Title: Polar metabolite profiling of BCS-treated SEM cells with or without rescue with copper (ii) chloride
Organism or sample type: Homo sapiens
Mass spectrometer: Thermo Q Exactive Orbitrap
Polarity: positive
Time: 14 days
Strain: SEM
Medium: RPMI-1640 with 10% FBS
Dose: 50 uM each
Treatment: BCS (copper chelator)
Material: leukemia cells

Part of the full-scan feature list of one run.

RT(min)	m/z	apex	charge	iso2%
18.61	266.172	1.3e5	-	-
18.61	86.974	1.1e5	-	-
18.64	910.716	4.5e5	-	-
18.64	897.751	4.1e5	-	-
18.64	739.309	3.0e5	-	-
18.64	500.329	2.4e5	-	-
18.64	721.773	2.4e5	-	-
18.64	689.768	2.2e5	-	-
18.64	616.810	2.2e5	-	-
18.64	593.806	2.0e5	-	-
18.64	528.887	1.6e5	-	-
18.64	845.267	1.6e5	-	-
18.64	646.309	1.5e5	-	-
18.64	219.174	1.4e5	-	-
18.64	719.299	1.1e5	-	-
18.64	104.992	9.8e4	-	-
18.66	128.963	6.1e5	-	-
18.66	393.862	5.5e5	-	-
18.66	413.859	5.2e5	-	-
18.66	212.033	4.8e5	-	-
18.66	128.245	3.5e5	-	-
18.66	613.334	2.7e5	-	-
18.66	268.893	1.8e5	-	-
18.68	129.138	3.2e5	-	-
18.68	455.864	3.2e5	-	-
18.68	129.668	3.2e5	-	-
18.68	128.970	2.4e5	-	-
18.68	418.870	1.7e5	-	-
18.68	308.885	1.5e5	-	-
18.68	174.205	1.5e5	-	-
18.68	151.112	1.1e5	-	-
18.68	398.871	6.6e4	-	-
18.71	484.894	2.9e5	-	-
18.71	312.907	1.7e5	-	-
18.71	206.943	1.6e5	-	-
18.71	328.010	8.0e4	-	-
18.71	524.837	7.9e4	-	-
18.73	128.971	1.5e5	-	-
18.73	371.314	1.5e5	-	-
18.73	100.076	1.2e5	-	-
18.73	381.902	1.1e5	-	-
18.73	309.203	1.0e5	-	-
18.73	123.080	9.1e4	-	-
18.73	192.138	9.1e4	-	-
18.73	73.065	7.5e4	-	-
18.76	378.903	1.4e5	-	-
18.76	191.128	1.1e5	-	-
18.76	144.138	1.1e5	-	-
18.76	228.232	8.8e4	-	-
18.76	130.159	8.6e4	-	-
18.76	162.929	8.1e4	-	-
18.78	252.997	1.2e5	-	-
18.78	203.223	9.7e4	-	-
18.78	239.128	8.3e4	-	-
18.81	102.055	1.2e5	-	-
18.81	172.170	1.0e5	-	-
18.81	280.162	1.0e5	-	-
18.81	137.096	9.5e4	-	-
18.81	125.096	9.4e4	-	-
18.81	124.087	9.1e4	-	-
18.81	536.165	9.1e4	-	-
18.81	169.086	8.7e4	-	-
18.81	172.116	6.5e4	-	-
18.81	142.086	6.4e4	-	-
18.83	140.971	6.0e5	-	-
18.83	72.081	2.7e5	-	-
18.83	138.091	1.7e5	-	-
18.83	152.128	1.5e5	-	-
18.83	415.008	1.2e5	-	-
18.83	218.949	1.2e5	-	-
18.83	462.146	1.0e5	-	-
18.83	169.122	9.7e4	-	-
18.83	314.146	7.4e4	-	-
18.83	330.007	7.4e4	-	-
18.83	98.984	7.4e4	-	-
18.83	157.122	6.4e4	-	-
18.86	531.815	1.1e5	-	-
18.86	167.034	6.7e4	-	-
18.88	177.055	1.1e5	-	-
18.91	194.118	1.7e5	-	-
18.91	167.107	1.1e5	-	-
18.91	287.221	9.7e4	-	-
18.91	421.334	8.0e4	-	-
18.91	121.028	6.9e4	-	-
18.91	175.180	6.6e4	-	-
18.91	290.268	6.5e4	-	-
18.93	139.075	8.2e4	-	-
18.93	309.226	7.2e4	-	-
18.93	181.122	6.7e4	-	-
18.96	568.782	2.3e5	-	-
18.96	674.741	1.2e5	-	-
18.96	608.801	1.1e5	-	-
18.96	630.780	1.0e5	-	-
18.96	141.091	1.0e5	-	-
18.96	608.775	9.9e4	-	-
18.96	714.761	9.3e4	-	-
18.96	127.112	6.6e4	-	-
18.98	356.855	6.6e5	-	-
18.98	396.846	5.6e5	-	-
18.98	462.819	3.8e5	-	-
